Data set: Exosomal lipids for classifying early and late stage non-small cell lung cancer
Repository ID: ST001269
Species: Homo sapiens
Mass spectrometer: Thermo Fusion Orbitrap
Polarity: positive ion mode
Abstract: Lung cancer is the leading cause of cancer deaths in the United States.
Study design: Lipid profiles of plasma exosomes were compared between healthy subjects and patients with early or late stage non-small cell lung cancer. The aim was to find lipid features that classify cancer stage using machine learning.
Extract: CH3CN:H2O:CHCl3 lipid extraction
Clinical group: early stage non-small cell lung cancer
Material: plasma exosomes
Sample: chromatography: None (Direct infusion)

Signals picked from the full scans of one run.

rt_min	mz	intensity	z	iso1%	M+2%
3.62	787.669	4.7e4	-	-	-
3.62	459.416	4.7e4	-	-	-
3.62	664.603	4.5e4	-	-	-
3.62	430.265	4.4e4	-	-	-
3.62	433.331	4.4e4	-	-	-
3.62	185.117	4.4e4	-	-	-
3.62	297.170	4.3e4	-	-	-
3.62	837.774	4.0e4	-	-	-
3.62	356.372	3.9e4	-	-	-
3.62	865.805	3.9e4	-	-	-
3.62	925.805	3.8e4	-	-	-
3.62	810.755	3.8e4	-	-	-
3.71	249.185	2.3e5	-	-	-
3.71	277.216	1.0e5	-	-	-
3.71	605.067	6.7e4	-	-	-
3.71	722.681	5.8e4	-	-	-
3.71	205.159	5.8e4	-	-	-
3.71	295.190	5.1e4	-	-	-
3.71	281.175	5.0e4	-	-	-
3.71	362.330	4.9e4	-	-	-
3.71	587.549	4.7e4	-	-	-
3.71	409.312	4.4e4	-	-	-
3.71	403.233	4.3e4	-	-	-
3.71	822.745	3.8e4	-	-	-
3.71	929.836	3.7e4	-	-	-
3.80	922.786	4.6e4	-	-	-
3.80	217.180	4.3e4	-	-	-
3.80	1008.908	3.9e4	-	-	-
3.80	889.805	3.6e4	-	-	-
3.89	1217.346	4.7e4	-	-	-
3.98	828.809	6.3e4	-	-	-
4.07	546.831	6.8e4	-	-	-
4.07	616.815	4.1e4	-	-	-
4.16	173.449	1.0e5	-	-	-
4.16	641.149	5.8e4	-	-	-
4.16	490.869	5.7e4	-	-	-
4.16	422.882	5.3e4	-	-	-
4.16	551.632	5.2e4	-	-	-
4.16	573.161	5.1e4	-	-	-
4.16	614.819	5.0e4	-	-	-
4.16	465.218	4.8e4	-	-	-
4.16	204.084	4.7e4	-	-	-
4.25	620.077	5.8e4	-	-	-
4.25	647.574	4.6e4	-	-	-
4.34	883.772	8.8e4	1	59	-
4.34	354.337	4.7e4	-	-	-
4.34	696.577	4.3e4	-	-	-
4.34	842.723	3.9e4	-	-	-
4.43	881.757	2.6e5	-	-	-
4.43	907.772	1.6e5	-	-	-
4.43	826.698	4.6e4	-	-	-
4.43	287.222	4.6e4	-	-	-
4.43	813.620	4.4e4	-	-	-
4.43	237.185	4.3e4	-	-	-
4.43	769.711	4.1e4	-	-	-
4.43	993.743	3.8e4	-	-	-
4.51	909.788	7.8e4	-	-	-
4.51	267.159	5.9e4	-	-	-
4.51	759.587	5.1e4	-	-	-
4.51	393.298	5.1e4	-	-	-
4.51	409.312	4.8e4	-	-	-
4.51	211.096	4.3e4	-	-	-
4.51	739.650	3.7e4	-	-	-
4.51	199.133	3.4e4	-	-	-
4.60	384.223	7.9e4	-	-	-
4.60	740.552	5.0e4	-	-	-
4.60	828.713	4.4e4	-	-	-
4.60	473.279	3.9e4	-	-	-
4.69	531.468	7.6e4	-	-	-
4.69	611.501	6.1e4	-	-	-
4.69	533.457	5.6e4	-	-	-
4.69	570.458	4.9e4	-	-	-
4.69	760.219	4.1e4	-	-	-
4.69	328.205	4.0e4	-	-	-
4.78	597.449	5.5e4	-	-	-
4.78	580.494	5.3e4	-	-	-
4.78	194.147	5.1e4	-	-	-
4.78	372.105	5.0e4	-	-	-
4.78	703.867	3.9e4	-	-	-
4.87	223.096	5.6e4	-	-	-
4.96	822.754	3.5e5	-	-	-
4.96	812.616	9.4e4	-	-	-
4.96	505.425	6.9e4	-	-	-
4.96	229.272	6.5e4	-	-	-
4.96	253.143	6.3e4	-	-	-
4.96	1217.110	5.8e4	-	-	-
4.96	611.184	5.5e4	1	62	-
4.96	432.368	5.4e4	-	-	-
4.96	433.331	4.8e4	-	-	-
4.96	242.211	4.6e4	-	-	-
4.96	267.195	4.5e4	-	-	-
4.96	195.138	4.4e4	-	-	-
4.96	227.128	4.3e4	-	-	-
4.96	881.836	3.9e4	-	-	-
5.05	676.864	5.3e4	-	-	-
5.05	432.238	4.2e4	-	-	-
5.14	674.593	5.4e4	-	-	-
5.14	257.247	5.1e4	-	-	-
5.14	403.233	4.5e4	-	-	-
5.14	540.535	4.3e4	-	-	-
5.14	837.774	4.3e4	-	-	-
5.14	772.585	3.8e4	-	-	-
5.14	1217.127	3.8e4	-	-	-
5.23	446.123	5.6e4	-	-	-
5.23	910.792	5.1e4	-	-	-
5.23	309.279	4.4e4	-	-	-
5.23	928.833	4.2e4	-	-	-
5.23	664.603	4.2e4	-	-	-
5.32	848.770	7.3e5	-	-	-
5.32	898.786	6.1e5	-	-	-
5.32	1217.158	8.2e4	-	-	-
5.32	692.480	7.0e4	-	-	-
5.32	278.211	5.5e4	-	-	-
5.32	1022.770	4.7e4	-	-	-
5.41	889.805	5.0e4	-	-	-
5.41	1008.908	4.8e4	-	-	-
5.41	865.805	4.2e4	-	-	-
5.68	490.869	5.7e4	-	-	-
5.68	217.107	5.2e4	-	-	-
5.68	641.149	4.7e4	-	-	-
5.68	228.232	4.4e4	-	-	-
5.77	907.772	1.7e5	-	-	-
5.86	173.449	1.2e5	-	-	-
5.86	739.650	5.0e4	-	-	-
5.86	531.468	4.6e4	-	-	-
5.86	861.774	4.1e4	-	-	-
5.86	354.337	3.8e4	-	-	-
5.86	281.175	3.6e4	-	-	-
5.95	812.615	8.1e4	-	-	-
5.95	376.319	3.8e4	-	-	-
6.04	605.357	5.9e4	-	-	-
6.04	446.123	4.9e4	-	-	-
6.04	441.298	4.4e4	-	-	-
6.04	356.372	4.4e4	-	-	-
6.13	619.743	5.8e4	-	-	-
6.13	649.384	4.6e4	-	-	-
6.13	312.326	3.9e4	-	-	-
6.22	472.902	6.7e4	-	-	-
6.31	828.809	5.5e4	-	-	-
6.31	708.820	4.8e4	-	-	-
6.31	540.535	4.2e4	-	-	-
6.40	1008.908	5.0e4	-	-	-
6.40	465.218	4.0e4	-	-	-
6.49	812.616	9.0e4	-	-	-
6.49	744.554	5.2e4	-	-	-
6.49	185.117	4.1e4	-	-	-
6.49	478.844	3.7e4	-	-	-
6.49	823.679	3.6e4	-	-	-
6.58	848.770	7.3e5	-	-	-
6.58	822.754	3.6e5	-	-	-
6.58	700.484	6.8e4	-	-	-
6.58	410.472	5.8e4	-	-	-
6.58	829.726	5.5e4	-	-	-
6.58	1196.824	5.4e4	-	-	-
6.58	772.585	5.1e4	-	-	-
6.58	193.159	4.0e4	-	-	-
6.67	905.836	2.3e5	-	-	-
6.67	1217.293	7.3e4	-	-	-
6.67	656.458	6.7e4	-	-	-
6.67	883.764	5.7e4	-	-	-
6.76	605.402	6.1e4	-	-	-
6.85	496.304	6.9e4	-	-	-
6.85	499.905	4.4e4	-	-	-
6.85	849.694	4.3e4	-	-	-
6.94	1217.305	5.6e4	-	-	-
6.94	432.238	4.5e4	-	-	-
6.94	685.415	3.7e4	-	-	-
7.12	822.754	3.0e5	-	-	-
7.12	432.368	4.7e4	-	-	-
7.12	695.499	4.3e4	-	-	-
7.12	465.143	3.8e4	-	-	-
7.21	300.202	4.8e5	-	-	-
7.30	609.389	6.3e4	-	-	-
7.30	575.717	5.4e4	-	-	-
7.30	203.143	4.7e4	-	-	-
7.30	886.786	3.9e4	-	-	-
7.39	590.392	7.2e4	-	-	-
7.39	517.305	6.3e4	-	-	-
7.39	565.450	5.9e4	-	-	-
7.39	842.723	5.0e4	-	-	-
7.39	788.537	4.5e4	-	-	-
7.39	1008.908	4.0e4	-	-	-
7.48	879.820	2.5e5	-	-	-
7.48	648.380	1.6e5	-	-	-
7.48	909.787	8.8e4	-	-	-
7.48	744.510	6.0e4	-	-	-
7.48	258.170	5.7e4	-	-	-
7.48	473.279	5.1e4	-	-	-
7.48	1022.770	4.9e4	-	-	-
7.48	295.190	4.5e4	-	-	-
7.48	634.418	4.4e4	3	129	-
7.48	280.162	3.9e4	-	-	-
7.57	822.755	3.5e5	-	-	-
7.57	883.772	9.4e4	1	62	-
7.57	993.743	5.1e4	-	-	-
7.57	605.402	4.9e4	-	-	-
7.57	522.356	4.6e4	-	-	-
7.57	861.774	4.4e4	-	-	-
7.57	881.836	4.4e4	-	-	-
7.66	812.616	9.4e4	-	-	-
